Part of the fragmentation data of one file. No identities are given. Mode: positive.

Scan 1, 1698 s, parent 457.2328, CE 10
Large, >20% | 457.2328
Small, <20% | 441.3208; 415.2013; 439.2221; 415.2369; 285.2216; 359.2573; 416.1860

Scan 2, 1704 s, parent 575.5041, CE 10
Large, >20% | 575.5039
Small, <20% | 313.2736

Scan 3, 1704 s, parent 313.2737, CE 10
Large, >20% | 313.2735
Small, <20% | 248.9005; 230.8897; 266.9110; 295.2267; 271.9164; 239.2368

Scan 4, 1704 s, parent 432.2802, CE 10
Large, >20% | 432.2799; 415.2532
Small, <20% | 390.8177; 367.8274; 408.8278; 416.2566; 368.8285; 368.9024; 412.3030; 350.8920

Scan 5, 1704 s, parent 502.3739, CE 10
Large, >20% | 502.3732; 485.3467
Small, <20% | 461.8023; 460.8015; 486.3503; 478.8128; 359.2054; 299.0603; 434.8021; 288.9210

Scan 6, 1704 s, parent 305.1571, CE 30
Large, >20% | 305.1570
Small, <20% | 253.8804; 84.9591; 90.9760; 191.8799; 226.8933; 227.8941

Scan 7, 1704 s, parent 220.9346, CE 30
Large, >20% | 114.9713; 134.0123; 156.9693; 116.0017; 90.9764
Small, <20% | 174.9851; 137.9873; 198.0009; 132.9819; 55.9341

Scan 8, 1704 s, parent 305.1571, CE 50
Large, >20% | 84.9589; 163.8848; 305.1570; 181.8954; 180.8876; 102.9695; 111.8686; 55.9335; 56.9639
Small, <20% | 182.8384

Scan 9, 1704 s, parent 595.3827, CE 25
Large, >20% | 595.3817
Small, <20% | 80.9477; 184.0732; 90.9765; 459.2646; 513.7195; 104.1067; 522.6553; 525.6849; 388.8216

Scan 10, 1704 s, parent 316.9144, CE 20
Large, >20% | 252.8730; 293.8983; 248.9006; 276.8971; 266.9112; 275.8883; 221.9137; 270.9059; 276.8735; 252.8947

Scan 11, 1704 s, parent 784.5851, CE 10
Large, >20% | 784.5833
Small, <20% | 184.0702

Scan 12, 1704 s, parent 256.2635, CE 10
Large, >20% | 256.2634
Small, <20% | 232.9277

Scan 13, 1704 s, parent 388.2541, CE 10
Large, >20% | 371.2273; 388.2540; 365.8279; 347.8172
Small, <20% | 372.2306; 365.8621; 323.9008; 133.0849; 177.1112; 323.8224

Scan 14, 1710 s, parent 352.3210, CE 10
Large, >20% | 352.3209
Small, <20% | 334.1591; 72.0805; 312.3258; 279.2321

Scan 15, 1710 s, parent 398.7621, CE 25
Large, >20% | 337.2046; 319.1940; 360.2207
Small, <20% | 90.9754; 338.2081; 80.9466; 320.1976; 333.8520; 86.0951; 220.9335

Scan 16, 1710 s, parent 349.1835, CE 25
Large, >20% | 349.1830
Small, <20% | 325.8100; 308.8682; 257.8761; 285.8712; 326.8786; 219.8752; 343.8204; 159.9692; 84.9596

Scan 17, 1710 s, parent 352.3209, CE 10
Large, >20% | 352.3207
Small, <20% | 329.8298; 311.8656; 329.9201; 334.1587; 328.8211; 328.8577; 328.8829; 311.8188; 305.8443

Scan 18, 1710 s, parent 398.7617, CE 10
Large, >20% | 398.7613
Small, <20% | 319.1936; 337.2045; 333.8516; 356.9094; 357.2480; 272.1567; 338.2073; 357.2024; 90.9750

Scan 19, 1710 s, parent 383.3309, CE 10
Large, >20% | 383.3307
Small, <20% | 359.9109; 337.8330; 343.1944

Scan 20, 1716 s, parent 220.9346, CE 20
Large, >20% | 90.9764; 114.9713; 137.9873; 134.0123; 198.0009; 156.9693; 116.0017
Small, <20% | 157.0283; 176.9718; 174.9856

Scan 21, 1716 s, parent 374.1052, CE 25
Large, >20% | 219.9903; 238.0010; 333.1510; 217.9900; 194.9740; 334.1577; 221.9858; 212.9846; 239.9718; 307.0988

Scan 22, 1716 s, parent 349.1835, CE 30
Large, >20% | 349.1831
Small, <20% | 257.8763; 325.8102; 308.8686; 219.8750; 84.9598; 281.8209; 302.8552; 343.8212; 308.8075

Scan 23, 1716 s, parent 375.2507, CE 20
Large, >20% | 375.2503
Small, <20% | 334.1584; 335.1661; 90.9756; 232.9275; 80.9467; 72.0796; 328.8854; 250.9381; 310.8743

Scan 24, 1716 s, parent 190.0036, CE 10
Large, >20% | 190.0036; 166.9876
Small, <20% | 148.9771; 171.9930; 166.9432; 149.9567; 149.0234; 158.9613; 167.9635; 167.9511

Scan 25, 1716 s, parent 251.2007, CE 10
Large, >20% | 251.2006
Small, <20% | 209.1174; 233.1902; 227.8795; 80.9479; 228.9146; 211.0037; 215.1796; 229.0743; 209.9440

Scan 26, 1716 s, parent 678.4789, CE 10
Large, >20% | 678.4775
Small, <20% | 661.4513

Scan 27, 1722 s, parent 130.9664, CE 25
Large, >20% | 88.0045; 88.0231; 87.0042; 56.9650; 60.0446; 113.9639; 97.0097; 71.9295
Small, <20% | 89.9401; 115.9643

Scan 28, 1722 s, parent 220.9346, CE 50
Large, >20% | 55.9338; 174.9848; 56.9642; 134.0121; 114.9711; 90.9472; 116.0015; 84.9592
Small, <20% | 133.9532; 198.0009

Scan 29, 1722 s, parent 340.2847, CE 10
Large, >20% | 340.2846
Small, <20% | 339.2893

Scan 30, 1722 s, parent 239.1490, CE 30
Large, >20% | 89.0595
Small, <20% | 210.9217; 133.0857; 84.9594; 192.9110; 198.0009; 193.9187; 192.9790; 175.9078; 174.9686

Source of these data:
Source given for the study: Homo sapiens
Title: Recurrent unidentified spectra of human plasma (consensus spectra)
